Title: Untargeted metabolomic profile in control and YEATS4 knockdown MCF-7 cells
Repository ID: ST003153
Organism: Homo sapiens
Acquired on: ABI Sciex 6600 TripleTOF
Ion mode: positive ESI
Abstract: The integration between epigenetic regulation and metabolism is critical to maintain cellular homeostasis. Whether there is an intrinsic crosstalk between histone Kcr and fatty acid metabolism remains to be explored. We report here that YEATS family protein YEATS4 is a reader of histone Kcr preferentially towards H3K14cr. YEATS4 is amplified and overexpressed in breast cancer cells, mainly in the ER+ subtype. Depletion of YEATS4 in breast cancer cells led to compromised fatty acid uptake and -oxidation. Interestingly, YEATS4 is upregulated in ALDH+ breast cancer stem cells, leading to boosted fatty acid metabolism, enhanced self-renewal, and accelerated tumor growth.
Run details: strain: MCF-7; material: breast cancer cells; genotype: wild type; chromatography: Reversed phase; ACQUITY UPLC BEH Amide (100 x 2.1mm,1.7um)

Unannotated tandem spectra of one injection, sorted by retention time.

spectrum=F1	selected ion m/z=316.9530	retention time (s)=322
m/e | Rel. Int.
70.0726 | 12
72.0796 | 25
81.0743 | 12
110.0732 | 12
119.0916 | 12
139.0423 | 12
141.0797 | 12
147.0832 | 62
169.9705 | 25
185.9452 | 100
//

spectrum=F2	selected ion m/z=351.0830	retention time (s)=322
m/e | Rel. Int.
73.8817 | 50
86.0989 | 50
90.0541 | 50
90.8963 | 50
117.0742 | 100
126.0521 | 50
136.0344 | 50
147.0866 | 50
185.9471 | 100
203.9358 | 100
//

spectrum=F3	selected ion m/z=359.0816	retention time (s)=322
m/e | Rel. Int.
70.0973 | 25
116.0712 | 75
183.1217 | 25
211.9648 | 25
221.1071 | 25
223.0842 | 25
224.2465 | 25
226.1298 | 25
235.2201 | 50
240.1166 | 100
//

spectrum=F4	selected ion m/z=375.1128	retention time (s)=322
m/e | Rel. Int.
70.0655 | 67
71.0702 | 33
72.0605 | 33
90.0568 | 33
123.8981 | 33
159.0822 | 33
162.0043 | 33
227.9573 | 67
260.1296 | 33
375.1137 | 100
//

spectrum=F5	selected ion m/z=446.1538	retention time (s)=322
m/e | Rel. Int.
129.1013 | 9
142.0144 | 9
202.1974 | 9
214.1331 | 9
215.1275 | 9
282.0189 | 9
292.9871 | 9
344.8979 | 9
365.0217 | 9
446.1495 | 100
//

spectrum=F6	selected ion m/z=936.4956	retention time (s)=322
m/e | Rel. Int.
46.0740 | 3
74.8987 | 3
113.0284 | 3
165.9599 | 3
171.7948 | 3
254.0613 | 3
304.2086 | 3
306.3473 | 3
318.7296 | 3
936.5037 | 100
//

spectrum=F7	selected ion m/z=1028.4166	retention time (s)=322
m/e | Rel. Int.
41.9313 | 2
80.0488 | 2
107.1062 | 2
153.0830 | 2
206.8785 | 2
249.0506 | 2
251.1331 | 2
569.8392 | 3
936.4907 | 17
1028.4115 | 100
//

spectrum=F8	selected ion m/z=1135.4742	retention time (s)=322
m/e | Rel. Int.
127.1637 | 1
353.4299 | 2
353.6941 | 1
437.9883 | 1
494.4933 | 1
529.9560 | 1
538.5185 | 1
632.1118 | 1
1028.3934 | 13
1135.4866 | 100
//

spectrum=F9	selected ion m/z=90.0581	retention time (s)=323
m/e | Rel. Int.
44.0514 | 100
//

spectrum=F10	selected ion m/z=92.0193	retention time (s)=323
m/e | Rel. Int.
42.0350 | 5
44.0504 | 100
45.0551 | 5
46.0577 | 3
47.0039 | 3
//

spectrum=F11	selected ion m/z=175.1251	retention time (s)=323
m/e | Rel. Int.
58.0660 | 8
60.0565 | 10
68.0520 | 25
70.0666 | 100
71.0499 | 3
72.0819 | 5
86.0622 | 34
90.0579 | 3
116.0740 | 4
130.1026 | 4
//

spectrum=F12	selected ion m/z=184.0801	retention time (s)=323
m/e | Rel. Int.
45.0343 | 10
58.0660 | 7
60.0826 | 12
70.0677 | 12
71.0724 | 30
82.9988 | 10
86.0974 | 66
98.9872 | 42
104.1050 | 10
125.0047 | 100
//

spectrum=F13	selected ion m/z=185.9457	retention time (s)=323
m/e | Rel. Int.
41.0396 | 67
67.0575 | 33
69.0702 | 67
70.0642 | 33
71.0511 | 33
86.0961 | 67
95.0492 | 67
98.9886 | 67
125.0031 | 67
126.0944 | 100
//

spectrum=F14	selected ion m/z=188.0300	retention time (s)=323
m/e | Rel. Int.
40.9622 | 8
54.9853 | 11
56.9661 | 29
70.0677 | 8
71.0712 | 8
72.0831 | 19
82.0005 | 8
98.9760 | 100
100.0766 | 24
114.0930 | 11
//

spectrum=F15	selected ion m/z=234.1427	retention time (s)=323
m/e | Rel. Int.
45.0324 | 31
66.0531 | 20
83.0487 | 31
85.0301 | 100
98.9802 | 31
101.0590 | 31
111.0438 | 51
123.0608 | 20
144.1051 | 20
173.0881 | 31
//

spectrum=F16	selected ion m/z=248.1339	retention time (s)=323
m/e | Rel. Int.
56.9651 | 15
74.0616 | 37
84.0455 | 37
85.0314 | 22
98.9788 | 100
101.0745 | 15
128.0032 | 15
130.0497 | 53
140.0697 | 15
147.0880 | 15
//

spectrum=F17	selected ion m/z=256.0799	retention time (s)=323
m/e | Rel. Int.
60.0794 | 28
86.0322 | 14
89.0631 | 14
90.0579 | 14
97.0795 | 14
110.0730 | 14
111.0645 | 14
124.0418 | 100
130.0497 | 14
141.9538 | 14
//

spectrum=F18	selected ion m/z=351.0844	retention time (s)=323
m/e | Rel. Int.
55.0113 | 25
70.0078 | 25
87.0992 | 25
158.9897 | 25
190.1518 | 25
207.1773 | 25
208.2224 | 21
220.9478 | 25
232.8332 | 25
351.0842 | 100
//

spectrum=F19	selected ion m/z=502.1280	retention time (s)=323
m/e | Rel. Int.
140.0181 | 35
151.0585 | 35
155.0293 | 88
170.0361 | 35
183.0357 | 35
209.0648 | 35
215.0570 | 35
243.0518 | 88
258.0750 | 88
399.0830 | 100
//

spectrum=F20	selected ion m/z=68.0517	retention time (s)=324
m/e | Rel. Int.
41.0414 | 33
42.0341 | 67
42.9051 | 33
51.0132 | 29
53.0047 | 29
53.6543 | 29
54.1734 | 29
54.6762 | 29
65.2220 | 33
68.0544 | 100
//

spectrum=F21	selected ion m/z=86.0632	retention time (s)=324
m/e | Rel. Int.
41.0405 | 29
42.0341 | 7
43.0396 | 7
49.9657 | 7
56.0513 | 7
57.0574 | 15
58.0682 | 15
68.0509 | 100
70.0196 | 15
86.0597 | 15
//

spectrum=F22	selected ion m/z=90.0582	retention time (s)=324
m/e | Rel. Int.
44.0505 | 100
//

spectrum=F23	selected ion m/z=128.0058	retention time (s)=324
m/e | Rel. Int.
42.0332 | 4
44.0495 | 100
44.9976 | 17
54.0328 | 9
55.0562 | 17
56.9662 | 13
69.0434 | 9
82.0681 | 22
85.0859 | 4
86.9131 | 4
//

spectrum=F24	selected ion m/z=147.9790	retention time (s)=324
m/e | Rel. Int.
44.0505 | 72
46.9943 | 21
58.0672 | 12
68.0509 | 80
74.0085 | 100
84.0829 | 7
86.0623 | 52
88.0238 | 25
90.0567 | 17
102.0036 | 9
//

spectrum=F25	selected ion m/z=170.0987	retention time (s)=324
m/e | Rel. Int.
42.0341 | 4
81.0477 | 4
83.0603 | 22
96.0728 | 7
97.0782 | 4
110.0745 | 100
124.0888 | 25
128.0733 | 7
135.0639 | 4
152.0846 | 9
//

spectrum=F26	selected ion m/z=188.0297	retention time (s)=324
m/e | Rel. Int.
54.9874 | 8
56.9672 | 25
58.0650 | 12
71.0701 | 12
72.0831 | 41
98.9761 | 100
100.0767 | 19
110.0745 | 15
128.0033 | 12
170.1279 | 26
//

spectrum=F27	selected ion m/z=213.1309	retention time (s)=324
m/e | Rel. Int.
43.0175 | 12
44.0505 | 25
45.0334 | 12
56.9619 | 12
70.0666 | 100
84.0842 | 25
98.9775 | 25
110.9906 | 25
116.0741 | 25
126.0424 | 50
//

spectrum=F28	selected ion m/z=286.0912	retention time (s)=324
m/e | Rel. Int.
55.0447 | 33
60.9968 | 33
70.0643 | 33
93.0702 | 33
94.9301 | 67
107.9206 | 33
123.1451 | 33
132.0867 | 100
136.0490 | 33
137.0573 | 100
//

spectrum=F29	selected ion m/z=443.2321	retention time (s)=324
m/e | Rel. Int.
70.0701 | 27
74.0641 | 19
84.0456 | 5
116.0786 | 19
155.0889 | 5
163.0863 | 5
213.1304 | 100
264.1385 | 10
270.1589 | 10
292.1381 | 10
//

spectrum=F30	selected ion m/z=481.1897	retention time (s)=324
m/e | Rel. Int.
103.9674 | 12
115.0920 | 12
115.8547 | 12
177.0919 | 12
213.1263 | 24
231.7795 | 12
264.1453 | 24
364.2187 | 24
407.1475 | 24
481.1920 | 100
//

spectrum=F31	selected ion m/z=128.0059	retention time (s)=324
m/e | Rel. Int.
40.9047 | 21
41.0433 | 21
41.9449 | 21
42.9116 | 21
44.0514 | 25
55.0583 | 75
56.9662 | 50
69.0492 | 25
79.9846 | 50
82.0706 | 100
//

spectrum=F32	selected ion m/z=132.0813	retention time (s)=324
m/e | Rel. Int.
43.0304 | 29
44.0514 | 100
68.0521 | 2
90.0580 | 6
//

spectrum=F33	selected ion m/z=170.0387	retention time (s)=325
m/e | Rel. Int.
43.0295 | 16
44.0514 | 72
68.0509 | 22
69.0446 | 10
72.0581 | 20
86.0610 | 12
87.0809 | 11
90.0567 | 100
110.0745 | 84
124.0904 | 17
//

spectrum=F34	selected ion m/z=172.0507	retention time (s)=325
m/e | Rel. Int.
40.9623 | 100
44.0505 | 9
46.0673 | 3
56.9662 | 3
69.0352 | 3
83.0078 | 3
85.0678 | 3
110.0731 | 9
112.0741 | 6
126.0440 | 9
//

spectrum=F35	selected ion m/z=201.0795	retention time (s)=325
m/e | Rel. Int.
41.0378 | 33
56.9672 | 33
58.0650 | 67
68.0335 | 33
82.0172 | 33
84.0804 | 67
98.9803 | 67
99.9783 | 100
112.0265 | 67
141.0428 | 67
//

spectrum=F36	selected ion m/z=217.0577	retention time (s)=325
m/e | Rel. Int.
44.0505 | 12
56.9662 | 29
70.0678 | 12
74.0617 | 17
81.9993 | 17
83.0513 | 17
97.9957 | 23
98.9789 | 29
109.9949 | 23
128.0049 | 100
//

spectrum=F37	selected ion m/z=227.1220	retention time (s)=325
m/e | Rel. Int.
56.9662 | 47
70.0654 | 16
83.0616 | 47
84.0817 | 100
84.9926 | 16
97.9901 | 16
107.0784 | 16
110.0716 | 79
124.0889 | 63
128.0097 | 31
//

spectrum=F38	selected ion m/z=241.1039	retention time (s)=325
m/e | Rel. Int.
54.9863 | 5
58.0661 | 22
84.0791 | 15
98.9789 | 100
116.1059 | 4
124.0936 | 4
128.1178 | 4
144.1053 | 4
152.0188 | 5
196.1106 | 7
//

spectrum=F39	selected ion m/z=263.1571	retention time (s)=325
m/e | Rel. Int.
44.0505 | 4
90.0580 | 39
132.0819 | 100
//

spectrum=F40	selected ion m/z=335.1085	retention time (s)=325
m/e | Rel. Int.
90.0567 | 26
132.0819 | 100
//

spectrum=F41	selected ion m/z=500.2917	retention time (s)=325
m/e | Rel. Int.
74.0665 | 50
103.0338 | 25
132.0657 | 25
133.0803 | 25
155.0890 | 75
185.1716 | 25
213.1612 | 25
268.1829 | 75
367.2478 | 50
500.2880 | 100
//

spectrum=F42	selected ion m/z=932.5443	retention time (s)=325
m/e | Rel. Int.
103.0780 | 6
183.0986 | 6
246.1048 | 6
257.8089 | 6
259.1714 | 6
268.1714 | 6
290.7226 | 6
306.9105 | 6
325.7094 | 6
932.5413 | 100
//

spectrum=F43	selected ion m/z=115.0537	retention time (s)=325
m/e | Rel. Int.
44.0542 | 100
47.0531 | 43
53.9998 | 43
55.0572 | 100
56.0587 | 43
57.0649 | 43
57.9366 | 43
65.9904 | 50
85.0885 | 50
111.8941 | 50
//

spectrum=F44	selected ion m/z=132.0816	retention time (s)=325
m/e | Rel. Int.
43.0304 | 32
44.0514 | 100
90.0567 | 7
//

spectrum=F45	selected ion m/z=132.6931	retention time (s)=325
m/e | Rel. Int.
43.0304 | 31
44.0505 | 100
45.0542 | 59
72.0593 | 3
87.0599 | 2
90.0567 | 11
91.0611 | 9
//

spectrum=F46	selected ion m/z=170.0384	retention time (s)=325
m/e | Rel. Int.
44.0514 | 11
45.0532 | 17
81.0464 | 11
82.0541 | 11
83.0629 | 17
90.0580 | 11
93.0553 | 11
110.0745 | 100
124.0936 | 23
128.0717 | 17
//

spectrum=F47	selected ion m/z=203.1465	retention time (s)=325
m/e | Rel. Int.
43.0184 | 2
55.0562 | 2
60.0478 | 5
70.0654 | 4
72.0843 | 38
84.0830 | 100
114.0946 | 63
125.1101 | 3
143.1217 | 19
144.1069 | 3
//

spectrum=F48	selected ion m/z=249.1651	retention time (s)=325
m/e | Rel. Int.
59.0717 | 3
72.0449 | 7
84.0855 | 5
90.0580 | 4
98.0625 | 3
98.9845 | 9
100.9927 | 4
114.0961 | 5
118.0905 | 100
132.0819 | 9
//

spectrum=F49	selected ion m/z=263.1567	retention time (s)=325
m/e | Rel. Int.
44.0505 | 4
90.0580 | 36
132.0819 | 100
//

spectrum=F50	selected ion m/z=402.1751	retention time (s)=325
m/e | Rel. Int.
90.0580 | 37
132.0819 | 100
//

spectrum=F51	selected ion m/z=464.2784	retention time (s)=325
m/e | Rel. Int.
90.0594 | 100
115.0830 | 100
132.0803 | 100
150.8825 | 100
163.0683 | 100
180.0158 | 100
230.9416 | 100
245.1291 | 100
246.8351 | 100
271.2364 | 100
//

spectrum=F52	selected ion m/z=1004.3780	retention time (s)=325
m/e | Rel. Int.
64.0807 | 10
132.0803 | 10
170.0307 | 10
189.1553 | 10
209.1321 | 10
428.0564 | 20
497.3626 | 20
573.5852 | 20
869.3063 | 20
1004.3773 | 100
//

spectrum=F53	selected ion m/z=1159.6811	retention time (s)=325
m/e | Rel. Int.
48.0064 | 17
170.0454 | 17
213.2391 | 8
233.7586 | 8
242.9250 | 8
517.7037 | 17
680.0735 | 17
928.7470 | 17
1004.3996 | 25
1159.6937 | 100
//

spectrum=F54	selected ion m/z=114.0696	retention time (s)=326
m/e | Rel. Int.
40.9254 | 3
41.0279 | 3
42.0259 | 3
43.0304 | 12
44.0514 | 100
58.0661 | 3
68.0497 | 6
70.0419 | 3
83.0859 | 3
86.0740 | 3
//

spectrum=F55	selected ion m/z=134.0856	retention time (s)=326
m/e | Rel. Int.
42.0341 | 2
43.0295 | 24
44.0505 | 100
45.0542 | 16
46.0587 | 3
68.0521 | 2
89.0645 | 2
91.0611 | 2
92.0616 | 4
//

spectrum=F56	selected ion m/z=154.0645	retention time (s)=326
m/e | Rel. Int.
40.9416 | 86
41.9240 | 86
45.9138 | 86
46.0139 | 100
48.0610 | 86
92.0400 | 100
95.0342 | 100
112.0384 | 100
136.0621 | 100
152.1557 | 100
//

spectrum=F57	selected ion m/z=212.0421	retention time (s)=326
m/e | Rel. Int.
40.9380 | 14
45.0334 | 28
56.9662 | 14
58.9648 | 28
68.0277 | 14
71.9519 | 14
80.9768 | 28
82.9988 | 14
98.9747 | 100
152.0153 | 42
//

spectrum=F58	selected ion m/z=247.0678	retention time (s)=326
m/e | Rel. Int.
80.9756 | 4
98.9873 | 100
//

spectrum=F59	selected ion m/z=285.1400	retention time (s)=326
m/e | Rel. Int.
98.9859 | 32
136.0506 | 100
154.0616 | 21
//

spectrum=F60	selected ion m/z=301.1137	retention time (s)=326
m/e | Rel. Int.
80.9781 | 6
126.0361 | 18
128.0097 | 12
132.0803 | 18
136.0539 | 58
152.0240 | 100
154.0720 | 12
170.0399 | 71
218.9534 | 12
265.0781 | 18
//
